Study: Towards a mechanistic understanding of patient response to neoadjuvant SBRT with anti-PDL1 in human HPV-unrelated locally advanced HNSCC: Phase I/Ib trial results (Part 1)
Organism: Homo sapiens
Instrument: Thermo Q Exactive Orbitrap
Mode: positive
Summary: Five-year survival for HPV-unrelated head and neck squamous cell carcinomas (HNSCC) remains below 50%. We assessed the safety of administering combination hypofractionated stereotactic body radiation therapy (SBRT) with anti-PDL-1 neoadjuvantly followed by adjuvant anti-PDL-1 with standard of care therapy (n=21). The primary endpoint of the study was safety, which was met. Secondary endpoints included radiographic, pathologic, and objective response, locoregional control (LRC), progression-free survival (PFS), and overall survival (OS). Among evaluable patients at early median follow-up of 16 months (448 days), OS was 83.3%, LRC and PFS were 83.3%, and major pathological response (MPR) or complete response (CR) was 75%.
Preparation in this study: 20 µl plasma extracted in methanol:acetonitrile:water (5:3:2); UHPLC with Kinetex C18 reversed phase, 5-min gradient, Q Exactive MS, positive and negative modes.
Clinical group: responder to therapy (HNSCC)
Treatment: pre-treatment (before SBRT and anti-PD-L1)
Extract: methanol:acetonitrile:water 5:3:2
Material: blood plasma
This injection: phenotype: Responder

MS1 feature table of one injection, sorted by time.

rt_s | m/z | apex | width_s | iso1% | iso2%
158 | 311.255 | 1.5e4 | 7 | - | -
158 | 838.508 | 1.4e4 | 9 | - | -
158 | 289.273 | 1.0e4 | 7 | - | -
158 | 268.263 | 9.7e3 | 9 | - | -
158 | 127.074 | 8.8e3 | 6 | - | -
158 | 169.072 | 1.3e4 | 18 | - | -
158 | 132.066 | 1.0e4 | 8 | - | -
158 | 154.093 | 8.4e3 | 19 | - | -
158 | 180.113 | 8.1e3 | 4 | - | -
158 | 133.076 | 7.8e3 | 4 | - | -
159 | 336.310 | 9.2e3 | 2 | - | -
159 | 135.075 | 9.0e3 | 6 | - | -
159 | 215.104 | 8.0e3 | 4 | - | -
159 | 247.096 | 1.0e4 | 23 | - | -
159 | 139.158 | 1.0e4 | 3 | - | -
159 | 297.242 | 1.3e4 | 16 | - | -
159 | 123.069 | 1.0e4 | 10 | - | -
159 | 171.138 | 6.6e3 | 4 | - | -
160 | 176.101 | 1.1e4 | 4 | - | -
161 | 520.339 | 3.9e4 | 16 | 33 | -
161 | 443.334 | 2.7e4 | 4 | - | -
161 | 377.326 | 1.8e4 | 5 | - | -
161 | 769.556 | 1.2e4 | 7 | - | -
161 | 570.457 | 1.2e4 | 5 | - | -
161 | 772.582 | 1.2e4 | 5 | - | -
161 | 795.571 | 9.7e3 | 5 | - | -
161 | 394.352 | 5.3e4 | 8 | 29 | -
161 | 438.378 | 3.9e4 | 8 | 26 | -
161 | 333.299 | 2.3e4 | 8 | - | -
161 | 523.358 | 9.2e3 | 3 | - | -
162 | 355.281 | 4.8e4 | 8 | - | -
162 | 350.326 | 4.8e4 | 8 | 21 | -
162 | 482.405 | 4.1e4 | 5 | 29 | -
162 | 399.308 | 3.6e4 | 4 | - | -
162 | 796.524 | 1.7e4 | 4 | - | -
162 | 768.587 | 1.5e4 | 13 | - | -
162 | 797.585 | 1.5e4 | 25 | - | -
162 | 524.371 | 1.4e4 | 15 | - | -
162 | 194.140 | 1.3e4 | 17 | - | -
162 | 544.337 | 1.2e4 | 6 | - | -
